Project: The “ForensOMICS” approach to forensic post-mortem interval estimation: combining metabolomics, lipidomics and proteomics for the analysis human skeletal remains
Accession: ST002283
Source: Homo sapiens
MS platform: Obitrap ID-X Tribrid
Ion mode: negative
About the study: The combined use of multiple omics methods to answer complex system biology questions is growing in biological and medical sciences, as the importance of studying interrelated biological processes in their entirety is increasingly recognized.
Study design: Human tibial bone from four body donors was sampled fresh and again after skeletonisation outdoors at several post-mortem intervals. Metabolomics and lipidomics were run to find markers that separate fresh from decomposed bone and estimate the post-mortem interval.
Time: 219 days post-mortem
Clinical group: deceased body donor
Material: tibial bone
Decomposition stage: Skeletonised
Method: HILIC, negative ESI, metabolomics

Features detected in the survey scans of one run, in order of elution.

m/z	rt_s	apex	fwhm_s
447.254	41	3.4e4	4
676.390	88	3.2e4	15
660.398	88	3.2e4	9
691.534	89	6.3e4	8
511.174	89	5.7e4	9
600.373	89	3.4e4	4
763.573	89	2.9e4	10
404.289	89	2.7e4	9
417.284	89	3.2e4	12
606.321	89	3.0e4	11
411.268	89	3.0e4	8
447.255	91	1.1e5	4
612.298	91	1.1e5	2
637.321	91	8.6e4	2
579.161	91	7.5e4	2
561.346	91	6.6e4	4
537.114	91	4.7e4	2
595.274	91	4.1e4	3
604.184	91	3.7e4	2
710.363	91	3.1e4	4
473.289	91	2.9e4	2
799.425	91	2.9e4	2
519.298	91	2.9e4	8
473.253	92	1.3e5	9
373.873	92	3.7e4	4
367.916	93	6.3e4	4
424.870	93	4.1e4	5
503.891	93	4.0e4	4
509.847	93	3.9e4	4
425.875	93	3.3e4	4
560.845	93	3.0e4	4
558.117	93	2.8e4	4
476.872	93	2.8e4	5
418.913	93	5.9e4	4
452.894	93	5.7e4	3
594.825	93	3.3e4	3
432.992	93	3.1e4	5
498.913	93	3.0e4	4
391.895	93	2.7e4	7
362.939	94	5.7e4	4
851.119	94	3.2e4	6
386.968	95	1.4e5	5
364.966	95	1.1e5	5
434.988	95	5.0e4	5
737.127	95	4.5e4	9
458.970	95	4.0e4	6
393.017	95	3.6e4	5
370.993	96	2.8e4	8
426.964	96	1.1e5	4
376.967	96	4.1e4	5
389.086	96	2.9e4	7
549.165	97	6.8e4	4
447.945	97	4.3e4	3
711.218	97	3.0e4	6
430.957	97	3.0e4	6
440.959	97	2.8e4	5
455.100	98	1.3e5	3
448.945	98	1.2e5	3
370.074	98	9.8e4	5
420.990	98	5.9e4	7
377.084	98	5.7e4	5
537.114	98	5.1e4	2
498.022	98	3.2e4	4
751.408	98	3.1e4	5
508.967	98	3.0e4	3
456.971	98	2.9e4	5
612.298	99	1.2e5	3
662.105	99	9.9e4	4
637.322	99	9.6e4	5
421.297	99	9.2e4	5
579.161	99	8.6e4	3
798.921	99	5.8e4	3
645.245	99	5.6e4	5
709.361	99	5.6e4	4
490.098	99	5.4e4	2
604.184	99	4.8e4	2
809.329	99	4.5e4	5
530.949	99	4.4e4	2
398.949	99	4.3e4	5
759.521	99	4.1e4	4
404.103	99	4.0e4	4
668.360	99	3.8e4	5
497.942	99	3.8e4	2
523.235	99	3.7e4	3
712.101	99	1.2e5	4
758.243	99	7.5e4	6
621.022	99	7.1e4	3
859.324	99	5.7e4	4
543.031	99	5.6e4	2
443.224	99	5.3e4	3
417.072	99	4.9e4	7
569.333	99	3.8e4	6
465.208	99	3.5e4	4
469.153	99	3.5e4	2
755.221	99	3.4e4	6
411.112	99	3.3e4	4
767.282	99	3.2e4	3
410.048	100	1.3e5	3
423.162	100	1.1e5	4
517.086	100	9.7e4	2
514.086	100	8.5e4	3
602.173	100	8.2e4	4
355.074	100	7.5e4	2
441.209	100	7.0e4	4
593.028	100	6.7e4	2
439.193	100	5.0e4	4
670.057	100	4.6e4	6
518.223	100	4.1e4	6
869.511	100	4.0e4	2
649.123	100	3.9e4	5
554.201	100	3.9e4	4
379.247	100	3.4e4	5
365.195	100	3.1e4	4
657.151	100	1.2e5	3
515.070	100	7.9e4	4
648.011	100	7.2e4	2
579.138	100	7.1e4	6
594.174	100	7.1e4	3
710.027	100	6.7e4	3
626.451	100	5.4e4	5
444.070	100	5.0e4	5
557.054	100	5.0e4	2
367.211	100	4.5e4	8
609.384	100	4.4e4	4
369.226	100	4.1e4	5
723.141	100	3.4e4	2
495.255	100	2.9e4	5
380.975	101	1.4e5	5
489.265	101	1.3e5	3
685.390	101	1.0e5	3
403.093	101	1.0e5	4
712.043	101	7.6e4	4
403.304	101	6.7e4	5
665.403	101	6.4e4	6
424.964	101	6.3e4	5
353.232	101	5.9e4	7
1127.629	101	5.7e4	4
623.400	101	5.0e4	5
487.305	101	4.8e4	9
363.142	101	4.5e4	5
514.322	101	4.5e4	3
387.143	101	4.4e4	6
595.369	101	4.3e4	3
446.086	101	4.2e4	6
759.247	101	4.0e4	6
361.237	101	3.2e4	11
605.108	101	3.2e4	4
467.224	101	3.2e4	9
466.089	101	2.9e4	3
478.225	101	2.9e4	3
587.356	102	1.4e5	3
524.157	102	1.3e5	5
530.191	102	1.2e5	5
783.452	102	8.6e4	5
593.187	102	7.5e4	4
757.142	102	6.2e4	3
356.170	102	5.7e4	3
844.482	102	5.3e4	3
458.986	102	4.6e4	4
750.474	102	4.5e4	3
566.168	102	4.2e4	3
361.163	102	3.7e4	13
375.165	102	2.7e4	6
777.158	102	1.5e5	5
803.067	102	1.4e5	6
438.268	102	6.9e4	3
494.969	102	6.2e4	5
518.989	102	6.0e4	3
613.112	102	5.1e4	6
778.505	102	5.0e4	5
648.163	102	4.8e4	4
526.155	102	4.2e4	4
449.271	102	4.2e4	6
651.432	102	4.2e4	5
536.165	102	3.8e4	2
355.247	102	3.8e4	3
456.971	102	3.7e4	5
410.203	102	3.3e4	3
363.252	102	3.1e4	9
581.353	102	3.1e4	4
411.250	102	2.8e4	6
381.189	102	2.8e4	5
534.982	103	1.2e5	5
463.089	103	5.2e4	6
530.988	103	3.7e4	5
359.222	103	3.6e4	8
522.982	103	5.8e4	4
392.975	103	5.7e4	3
355.228	103	5.5e4	6
468.968	103	4.1e4	5
507.330	103	3.3e4	5
486.165	103	2.7e4	4
519.277	104	1.6e5	5
562.954	104	1.1e5	6
361.204	104	8.9e4	6
778.162	104	8.0e4	5
431.336	104	6.6e4	5
377.181	104	5.3e4	5
637.413	104	5.1e4	9
679.462	104	3.0e4	5
